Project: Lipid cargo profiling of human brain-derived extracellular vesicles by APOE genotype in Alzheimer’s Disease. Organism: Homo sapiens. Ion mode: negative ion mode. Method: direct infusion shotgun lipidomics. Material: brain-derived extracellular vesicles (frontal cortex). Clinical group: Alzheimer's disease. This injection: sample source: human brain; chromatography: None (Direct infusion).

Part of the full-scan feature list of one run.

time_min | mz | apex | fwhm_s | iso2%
3.26 | 754.498 | 6.4e4 | 17 | -
3.26 | 745.523 | 5.5e4 | 7 | -
3.27 | 770.953 | 6.4e4 | 17 | -
3.28 | 788.976 | 5.8e4 | 3 | -
3.29 | 851.563 | 5.2e4 | 5 | -
3.29 | 697.610 | 5.1e4 | 9 | -
3.30 | 796.600 | 5.7e4 | 7 | -
3.30 | 560.330 | 5.4e4 | 4 | -
3.31 | 915.525 | 4.8e4 | 9 | -
3.31 | 869.555 | 6.4e4 | 4 | -
3.31 | 842.627 | 6.4e4 | 9 | -
3.31 | 703.520 | 6.1e4 | 6 | -
3.31 | 710.623 | 5.9e4 | 26 | -
3.31 | 773.554 | 4.9e4 | 6 | -
3.32 | 835.568 | 6.4e4 | 18 | -
3.32 | 912.568 | 6.1e4 | 8 | -
3.32 | 752.536 | 5.5e4 | 6 | -
3.33 | 740.012 | 6.3e4 | 8 | -
3.33 | 715.510 | 5.0e4 | 6 | -
3.34 | 901.628 | 6.3e4 | 7 | -
3.34 | 788.583 | 6.1e4 | 10 | -
3.35 | 858.624 | 6.3e4 | 19 | -
3.38 | 845.537 | 6.0e4 | 7 | -
3.38 | 870.555 | 5.9e4 | 10 | -
3.39 | 914.504 | 5.3e4 | 14 | -
3.39 | 652.480 | 4.4e4 | 4 | -
3.39 | 875.612 | 4.0e4 | 3 | -
3.40 | 794.508 | 5.7e4 | 6 | -
3.40 | 832.513 | 5.6e4 | 5 | -
3.40 | 971.944 | 5.2e4 | 9 | -
3.40 | 601.461 | 4.7e4 | 7 | -
3.41 | 819.615 | 6.3e4 | 8 | -
3.41 | 753.564 | 5.0e4 | 9 | -
3.41 | 927.937 | 4.9e4 | 5 | -
3.42 | 863.613 | 6.2e4 | 3 | -
3.42 | 811.569 | 6.0e4 | 4 | -
3.42 | 796.600 | 5.7e4 | 4 | -
3.43 | 632.492 | 6.2e4 | 4 | -
3.43 | 576.955 | 5.3e4 | 10 | -
3.44 | 573.331 | 4.5e4 | 5 | -
